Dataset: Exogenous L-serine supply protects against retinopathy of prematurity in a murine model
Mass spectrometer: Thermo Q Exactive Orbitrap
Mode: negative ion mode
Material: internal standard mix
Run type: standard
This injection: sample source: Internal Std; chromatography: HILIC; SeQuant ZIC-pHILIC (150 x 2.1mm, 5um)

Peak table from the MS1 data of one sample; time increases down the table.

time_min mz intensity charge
4.32 108.046 1.3e4 -
4.32 85.003 1.3e4 -
4.32 139.069 1.2e4 -
4.32 211.080 1.1e4 -
4.34 162.053 1.2e4 -
4.34 145.014 1.0e4 -
4.36 132.028 1.0e4 -
4.38 94.962 2.4e4 -
4.38 144.019 1.7e4 -
4.38 163.069 1.7e4 -
4.38 83.010 1.6e4 -
4.38 219.098 1.3e4 -
4.38 184.069 1.2e4 -
4.38 120.031 1.2e4 -
4.38 280.094 1.2e4 -
4.38 231.087 1.1e4 -
4.38 158.058 1.1e4 -
4.38 176.928 1.1e4 -
4.38 244.094 1.1e4 -
4.40 181.072 1.9e4 -
4.40 259.094 1.4e4 -
4.40 167.978 1.3e4 -
4.40 222.001 1.3e4 -
4.40 97.051 9.9e3 -
4.40 629.321 9.8e3 -
4.40 145.038 9.5e3 -
4.42 157.085 2.0e4 -
4.42 401.077 1.7e4 -
4.42 105.032 1.5e4 -
4.42 471.117 1.3e4 -
4.42 148.086 1.3e4 -
4.45 84.785 1.8e4 -
4.45 153.029 1.3e4 -
4.47 153.065 1.6e4 -
4.47 97.003 1.4e4 -
4.47 265.120 9.7e3 -
4.49 103.029 1.4e4 -
4.49 103.039 1.0e4 -
4.51 162.049 1.2e4 -
4.51 323.167 1.2e4 -
4.51 125.054 9.8e3 -
4.51 129.091 9.2e3 -
4.53 107.015 2.9e4 -
4.53 178.982 1.6e4 -
4.53 107.060 1.4e4 -
4.53 117.927 1.4e4 -
4.53 284.125 1.2e4 -
4.53 74.023 1.2e4 -
4.53 251.994 1.2e4 -
4.53 132.031 1.1e4 -
4.53 150.049 1.1e4 -
4.53 166.097 1.0e4 -
4.53 141.029 9.7e3 -
4.53 255.158 6.9e3 -
4.56 125.899 2.6e4 -
4.56 126.066 1.8e4 -
4.56 124.058 1.6e4 -
4.56 110.071 1.5e4 -
4.56 210.912 1.2e4 -
4.56 235.072 1.2e4 -
4.56 271.094 1.2e4 -
4.56 183.030 1.1e4 -
4.56 163.050 9.9e3 -
4.58 83.038 1.3e4 -
4.58 130.027 9.9e3 -
4.58 256.119 9.0e3 -
4.58 216.051 8.7e3 -
4.62 94.996 2.4e4 -
4.62 150.996 1.5e4 -
4.62 119.039 7.6e3 -
4.64 191.106 9.2e3 -
4.69 97.051 1.1e4 -
4.71 196.971 9.6e3 -
4.71 157.059 7.2e3 -
4.73 217.091 1.3e4 -
4.73 203.075 1.2e4 -
4.73 128.940 1.2e4 -
4.73 93.019 1.2e4 -
4.73 198.041 1.1e4 -
4.73 109.060 1.1e4 -
4.73 91.045 8.4e3 -
4.73 204.933 7.9e3 -
4.75 159.049 1.0e4 -
4.75 906.222 9.2e3 -
4.77 143.081 1.2e4 -
4.77 226.091 1.2e4 -
4.77 187.107 7.8e3 -
4.80 94.040 3.4e4 -
4.80 137.071 2.9e4 -
4.80 100.692 1.3e4 -
4.80 144.019 1.2e4 -
4.80 276.099 1.1e4 -
4.80 206.103 1.1e4 -
4.80 227.092 9.8e3 -
4.80 118.992 9.0e3 -
4.80 69.899 8.5e3 -
4.80 255.158 8.0e3 -
4.82 163.069 1.7e4 -
4.82 96.019 1.5e4 -
4.82 294.110 1.4e4 -
